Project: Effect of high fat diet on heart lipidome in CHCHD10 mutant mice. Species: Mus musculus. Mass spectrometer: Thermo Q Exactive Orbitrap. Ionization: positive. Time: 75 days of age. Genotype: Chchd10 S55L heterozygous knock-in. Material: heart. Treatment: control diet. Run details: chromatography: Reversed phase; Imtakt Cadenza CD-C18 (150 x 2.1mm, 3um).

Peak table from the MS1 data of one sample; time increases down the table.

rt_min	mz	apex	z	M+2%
24.73	974.8177	4.6e5	-	-
24.73	663.9476	4.4e5	-	-
24.73	869.7543	4.3e5	-	-
24.75	968.8599	2.6e6	1	-
24.75	589.5550	2.0e6	-	-
24.75	879.7412	1.4e6	1	-
24.75	869.7937	8.8e5	-	-
24.75	812.6559	7.7e5	-	-
24.75	920.7687	5.2e5	-	-
24.77	535.5081	1.2e6	1	-
24.77	372.3190	1.2e6	-	-
24.77	673.5905	7.0e5	-	-
24.77	817.7622	6.6e5	-	-
24.77	834.6016	5.9e5	-	-
24.77	509.4921	5.1e5	-	-
24.79	563.5395	4.1e6	1	10
24.79	587.5395	2.6e6	1	-
24.79	951.7753	2.1e6	1	35
24.79	865.7612	2.1e6	1	-
24.79	870.7956	1.0e6	-	-
24.79	944.9013	9.4e5	-	-
24.79	994.8741	9.0e5	1	-
24.79	600.5060	8.2e5	-	-
24.81	808.7741	5.6e6	1	-
24.81	631.5650	4.5e6	1	-
24.81	561.5235	2.8e6	1	-
24.81	963.8560	2.2e6	-	-
24.81	843.7789	1.9e6	1	-
24.81	931.9476	1.4e6	-	-
24.81	1032.8920	1.4e6	1	-
24.81	1026.9379	1.4e6	-	-
24.81	782.7571	7.6e5	-	-
24.81	970.9152	4.9e5	-	-
24.81	661.9516	3.3e5	-	-
24.83	904.7371	4.9e6	1	-
24.83	904.9518	1.9e6	-	-
24.83	537.5238	1.8e6	1	-
24.83	988.8681	9.0e5	1	-
24.83	674.5951	8.0e5	-	-
24.87	925.7596	3.8e6	1	27
24.87	905.9281	3.4e6	-	-
24.87	905.7595	3.3e6	-	-
24.87	900.7525	1.1e6	1	-
24.87	591.5706	1.0e6	-	-
24.87	1040.9574	1.0e6	1	-
24.87	1042.9106	9.9e5	1	-
24.89	936.8901	2.0e6	1	-
24.89	922.8756	1.4e6	1	-
24.89	580.5377	1.2e6	-	-
24.89	905.9545	1.1e6	-	-
24.89	994.7609	7.8e5	-	-
24.91	962.8514	2.6e6	-	-
24.91	905.9097	1.9e6	-	-
24.91	532.4105	9.4e5	-	-
24.91	941.7920	7.8e5	1	-
24.93	899.7440	2.0e6	-	-
24.93	961.8198	1.6e6	-	-
24.95	579.5344	3.0e6	-	-
24.95	895.8089	1.1e6	1	-
24.95	826.7739	6.2e5	-	-
24.95	565.5546	6.2e5	-	-
24.95	968.7496	5.9e5	-	-
24.97	1008.8917	4.3e6	1	-
24.97	917.7907	1.4e6	1	-
24.97	848.8055	7.2e5	1	-
24.97	717.6352	5.2e5	-	-
24.97	822.7906	4.6e5	-	-
24.97	810.7537	4.3e5	-	-
24.97	996.9311	3.7e5	-	-
24.97	873.7292	3.0e5	-	-
24.99	857.7563	1.2e6	1	-
24.99	987.8328	7.6e5	-	-
24.99	383.3667	6.6e5	1	-
24.99	892.7838	6.5e5	-	-
24.99	814.6678	4.0e5	-	-
24.99	856.8105	3.8e5	-	-
24.99	922.8269	3.7e5	-	-
24.99	924.7492	3.6e5	-	-
24.99	1022.9463	3.5e5	-	-
24.99	1066.9730	2.9e5	-	-
25.01	943.8069	7.6e5	-	-
25.01	962.8171	6.5e5	-	-
25.01	1014.8865	3.4e5	-	-
25.01	834.7540	3.4e5	-	-
25.03	970.8776	3.8e6	1	-
25.03	671.5729	1.2e6	1	-
25.03	879.7426	1.2e6	-	-
25.03	1034.9074	1.1e6	1	-
25.03	865.7639	1.1e6	-	-
25.03	338.3416	6.2e5	-	-
25.03	768.5536	5.4e5	-	-
25.03	638.5726	5.0e5	-	-
25.03	995.8820	4.9e5	-	-
25.03	975.8345	3.9e5	-	-
25.05	839.7471	9.7e5	1	-
25.05	388.3421	7.5e5	-	-
25.05	831.8025	3.3e5	-	-
25.07	692.6333	1.9e6	1	-
25.07	856.7434	4.7e5	-	-
25.07	676.9994	4.3e5	1	-
25.07	853.7235	4.2e5	-	-
25.07	1060.9236	4.0e5	-	-
25.07	662.7165	3.3e5	-	-
25.09	866.8146	2.0e6	1	19
25.09	808.7741	1.6e6	1	-
25.09	923.7431	4.9e5	-	-
25.09	897.7283	4.4e5	-	-
25.09	908.8070	4.1e5	-	-
25.09	944.8145	3.9e5	-	-
25.11	845.7945	4.6e6	1	22
25.11	893.7915	2.2e6	1	-
25.11	972.9313	7.3e5	1	-
25.11	718.6490	6.2e5	-	-
25.11	1090.9143	5.5e5	1	-
25.11	719.6519	5.0e5	-	-
25.11	1020.8952	4.7e5	1	-
25.11	793.5565	3.6e5	-	-
25.11	1022.9074	3.2e5	-	-
25.13	946.9153	2.6e6	1	-
25.13	871.8099	1.6e6	1	20
25.13	996.8902	9.4e5	1	-
25.13	552.5062	6.5e5	-	-
25.13	415.2108	4.5e5	-	-
25.13	952.7533	4.2e5	-	-
25.13	659.5965	4.0e5	-	-
25.13	618.5119	3.3e5	-	-
25.13	438.3784	3.1e5	-	-
25.13	924.8413	3.0e5	-	-
25.15	841.7608	4.6e6	1	20
25.15	963.8323	3.3e6	-	-
25.15	819.7785	3.2e6	1	20
25.15	990.8837	3.0e6	1	-
25.15	920.8993	2.0e6	1	-
25.15	591.5696	1.4e6	1	-
25.15	1028.9561	1.3e6	1	-
25.15	989.8496	9.6e5	-	-
25.15	979.8066	5.9e5	1	43
25.15	1017.9034	4.9e5	-	-
25.15	1068.9878	4.9e5	1	-
25.15	834.5998	4.5e5	-	-
25.15	878.8504	4.3e5	-	-
25.15	806.5681	3.3e5	-	-
25.17	1002.9413	2.2e6	1	26
25.17	1042.9713	1.7e6	1	34
25.17	857.7359	6.4e5	1	-
25.17	894.8836	4.3e5	-	-
25.17	811.6030	4.2e5	-	-
25.17	796.7375	4.0e5	-	-
25.19	937.8166	6.3e6	1	-
25.19	1016.9556	3.3e6	1	28
25.19	953.7913	1.0e6	1	34
25.19	815.7445	1.0e6	1	-
25.19	633.5810	9.3e5	1	-
25.19	793.7626	6.8e5	1	-
25.19	664.4571	6.7e5	-	-
25.19	750.5593	6.3e5	-	-
25.19	661.9523	6.2e5	-	-
25.19	1022.7963	5.3e5	1	-
25.19	566.5564	4.8e5	-	-
25.19	482.4055	3.3e5	-	-
25.19	392.2877	3.1e5	-	-
25.21	964.8714	6.2e6	1	-
25.21	990.9395	2.5e6	1	29
25.21	789.6182	3.9e5	-	-
25.21	818.7952	3.1e5	-	-
25.23	911.8011	5.3e6	1	16
25.23	976.9243	1.9e6	1	22
25.23	607.5656	8.1e5	1	-
25.23	927.7754	7.9e5	1	-
25.23	969.8218	6.9e5	1	-
25.23	660.9528	5.5e5	-	-
25.23	996.7814	5.5e5	1	-
25.23	812.6546	5.3e5	-	-
25.23	795.6284	3.8e5	-	-
25.23	769.5562	3.3e5	-	-
25.23	526.4318	3.2e5	-	-
25.23	744.5530	3.2e5	-	-
25.23	612.5555	3.1e5	-	-
25.23	844.7377	2.9e5	-	-
25.25	940.8671	5.5e6	1	-
25.25	919.8068	7.2e5	1	-
25.25	510.5607	4.4e5	-	-
25.25	890.8110	4.0e5	-	-
25.25	739.0561	3.5e5	-	-
25.27	914.8521	6.4e6	1	-
25.27	885.7860	1.1e6	1	-
25.27	877.8373	5.4e5	-	-
25.29	1010.9082	2.6e6	1	-
25.29	1127.0604	2.4e6	1	43
25.29	1036.9230	1.2e6	1	-
25.29	391.2841	1.1e6	-	-
25.29	735.0627	3.6e5	-	-
25.29	870.7534	3.5e5	-	-
25.29	550.6289	3.1e5	-	-
25.31	972.8932	5.9e6	1	-
25.31	966.8818	4.2e6	1	-
25.31	998.9066	1.0e6	1	-
25.31	662.9482	1.0e6	-	-
25.31	737.0580	8.2e5	-	-
25.31	850.8216	7.5e5	1	-
25.31	632.5285	6.1e5	-	-
25.31	880.7462	5.8e5	-	-
25.31	971.8370	5.7e5	1	-
25.31	945.8220	5.2e5	1	-
25.31	891.8159	3.9e5	-	-
25.34	663.4539	1.4e6	-	-
25.34	977.8481	5.4e5	-	-
25.36	920.8620	5.1e6	1	25
25.36	386.3776	3.1e5	-	-
25.38	675.6774	2.8e6	1	14
25.38	668.6338	1.6e6	1	-
25.38	680.6326	8.2e5	1	-
25.38	1026.9939	7.9e5	1	26
25.38	895.8508	7.2e5	1	-
25.38	736.0621	3.7e5	-	-
25.38	903.7420	3.3e5	-	-
25.40	942.8836	3.1e6	1	-
25.40	673.5885	5.6e5	-	-
25.40	947.8390	4.3e5	1	-
25.40	858.8267	3.0e5	1	-
25.42	1012.9237	2.1e6	1	-
25.42	663.9490	5.5e5	1	26
25.42	738.0588	4.3e5	-	-
25.42	992.8622	4.2e5	-	-
25.42	1056.9877	3.5e5	1	-
25.42	832.8102	3.4e5	1	-
25.44	916.8684	5.9e6	1	21
25.44	895.8080	1.8e6	1	20
25.44	921.8230	8.8e5	1	-
25.44	617.5863	7.0e5	1	-
25.44	974.9474	4.6e5	1	-
25.46	591.5707	3.9e6	1	14
25.46	869.7925	2.8e6	1	18
25.46	847.8108	1.1e6	1	18
25.46	1018.9165	1.0e6	1	-
25.46	948.9317	7.8e5	1	23
25.46	619.6022	5.8e5	1	-
25.46	873.8262	5.5e5	1	22
25.46	1071.0006	4.5e5	1	-
25.48	565.5551	3.0e6	1	10
25.48	965.8488	2.0e6	1	-
25.48	991.8646	1.2e6	-	-
25.48	1044.9868	7.6e5	1	37
25.48	1030.9712	5.3e5	1	32
25.48	1097.0149	3.5e5	1	-
25.50	838.8217	4.2e6	1	19
25.50	992.9005	1.6e6	1	-
25.50	939.8322	1.2e6	1	20
25.50	843.7769	8.8e5	1	-
25.50	821.7934	3.9e5	1	-
25.54	909.8661	2.7e6	1	10
25.54	994.9143	1.3e6	1	-
25.54	1020.9301	4.9e5	1	-
25.54	1018.9713	4.8e5	1	-
25.54	1193.1101	3.0e5	1	-
25.56	968.8998	2.2e6	1	-
25.56	912.8507	3.8e5	1	-
25.56	973.8531	3.3e5	1	-
25.56	913.8146	3.0e5	-	-
25.58	1000.9243	1.2e6	1	-
25.58	1038.9393	7.9e5	1	-
25.58	923.8824	7.4e5	1	-
25.58	918.8450	3.4e5	-	-
25.64	974.9094	3.5e6	1	28
25.64	948.8935	2.2e6	1	-
25.64	1178.0983	3.7e5	1	55
25.64	979.8637	3.6e5	-	-
25.68	860.8430	3.6e5	1	-
25.70	970.9159	2.0e6	1	23
25.70	645.6179	7.0e5	1	-
25.70	949.8549	5.3e5	1	25
25.70	529.4405	3.1e5	-	-
25.72	918.8844	6.0e6	1	23
25.72	944.9004	3.3e6	1	22
25.72	1040.9527	3.1e5	-	-
25.74	1014.9406	1.6e6	1	32
25.74	923.8393	1.0e6	1	22
25.74	834.8266	4.4e5	1	-
25.76	619.6022	1.6e6	1	10
25.76	806.5689	7.6e5	-	-
25.76	782.5704	4.8e5	-	-
25.76	808.5823	3.1e5	1	-
25.78	892.8689	6.2e6	1	22
25.78	897.8237	1.1e6	1	18
25.78	993.8812	5.8e5	1	16
25.78	976.9633	3.3e5	1	-
25.78	1073.0195	3.1e5	1	-
25.78	875.8418	3.0e5	1	-
25.80	962.9100	3.9e6	1	27
25.80	866.8537	2.0e6	1	17
25.80	593.5867	1.2e6	1	12
25.80	1022.9466	4.0e5	1	-
25.82	871.8082	4.7e5	1	-
25.82	967.8651	3.9e5	1	26
25.84	937.8979	8.7e5	1	13
25.86	996.9318	6.6e5	1	-
25.90	950.9102	7.4e5	1	24
25.95	1002.9414	8.1e5	1	27
25.95	515.4254	3.9e5	-	-
25.97	976.9254	7.5e5	1	-
26.01	972.9329	1.4e6	1	25
26.03	673.6498	4.1e5	1	16
26.05	946.9169	3.1e6	1	23
26.05	951.8716	5.4e5	1	20
26.05	1042.9721	3.6e5	1	-
26.07	647.6342	5.9e5	1	13
26.07	965.9304	3.4e5	1	-
26.09	1016.9572	8.7e5	1	33
26.11	786.6011	2.3e6	1	-
26.11	920.9011	2.1e6	1	23
26.11	810.6010	1.5e6	1	26
26.11	806.5697	1.4e6	1	-
26.11	782.5701	1.1e6	1	-
26.11	760.5852	9.7e5	1	-
26.11	834.6009	8.0e5	1	-
26.11	758.5701	7.0e5	1	-
26.11	784.5847	5.9e5	1	-
26.11	925.8563	4.7e5	1	19
26.13	990.9418	8.8e5	1	31
26.15	894.8862	5.7e5	1	21
26.15	621.6187	3.0e5	1	-
26.28	792.5545	6.9e5	1	-
26.30	786.6011	3.8e6	1	-
26.30	806.5697	2.5e6	1	-
26.30	810.6010	2.5e6	1	24
26.30	782.5700	1.8e6	1	-
26.30	788.6155	1.7e6	1	-
26.30	760.5854	1.7e6	1	-
26.30	834.6010	1.4e6	1	-
26.30	758.5701	1.2e6	1	-
26.30	784.5847	9.2e5	1	-
26.30	734.5702	3.3e5	-	-
26.40	974.9497	4.2e5	1	24
26.47	948.9334	4.8e5	1	25
26.57	1111.0378	3.0e5	1	40
26.74	806.5701	4.1e5	-	-
26.74	782.5720	3.2e5	-	-
26.78	1125.0537	6.0e5	1	37
26.88	786.6018	1.1e6	-	-
26.88	810.6018	6.5e5	1	28
26.88	806.5703	5.8e5	-	-
26.88	782.5716	4.8e5	1	-
26.88	760.5856	4.6e5	-	-
26.88	758.5707	3.5e5	1	-
26.88	834.6014	3.5e5	1	-
27.16	1127.0693	5.8e5	1	34
27.18	1153.0851	3.7e5	1	38
27.26	786.6016	1.2e6	1	-
27.26	788.6163	1.0e6	1	-
27.37	365.1058	3.5e5	1	-
27.39	813.6865	5.8e5	1	-
27.39	787.6677	5.7e5	-	-
27.39	553.3903	5.0e5	1	-
27.39	815.6999	3.7e5	1	-
27.41	806.5694	1.4e6	1	-
27.41	881.7565	1.1e6	1	18
27.41	907.7725	8.3e5	1	-
27.41	905.7573	6.8e5	1	-
27.41	782.5696	6.0e5	1	-
27.41	879.7419	5.3e5	1	-
27.41	830.5699	4.8e5	1	-
27.41	909.7838	4.2e5	1	-
27.41	904.7466	4.0e5	-	-
27.41	903.7441	3.0e5	-	-
27.43	430.9139	8.8e5	-	-
27.43	498.9016	6.9e5	-	-
27.43	362.9264	5.9e5	-	-
27.43	393.2977	5.4e5	1	-
27.43	702.8641	5.3e5	-	-
27.43	566.8894	4.9e5	-	-
27.43	925.7570	3.9e5	1	-
27.43	634.8766	3.6e5	-	-
27.43	770.8520	3.4e5	-	-
27.43	395.4110	3.1e5	1	-
27.43	838.8390	3.1e5	-	-
27.43	993.9528	2.9e5	1	-
27.43	899.7388	2.9e5	-	-
27.45	497.4800	5.0e5	2	-
27.45	331.9888	4.1e5	3	-
27.45	608.8772	3.3e5	-	-
27.51	923.7455	1.3e6	1	-
27.51	921.7299	9.8e5	1	-
27.51	897.7299	9.7e5	1	-
27.51	895.7144	9.4e5	1	-
27.51	1164.6356	4.9e5	1	-
27.51	932.3094	4.5e5	-	-
27.51	919.7137	4.1e5	1	-
27.51	932.5096	3.9e5	-	-
27.51	409.2713	3.4e5	1	-
27.53	792.5521	6.4e6	1	26
27.53	768.5529	4.5e6	1	16
27.53	902.8148	4.1e6	1	-
27.53	900.7996	3.9e6	1	-
27.53	876.7992	3.4e6	1	28
27.53	874.7843	3.1e6	1	-
27.53	748.5264	2.5e6	1	-
27.53	744.5530	2.1e6	1	-
27.53	764.5213	2.0e6	1	-
27.53	766.5363	2.0e6	1	-
27.53	731.6051	1.9e6	1	-
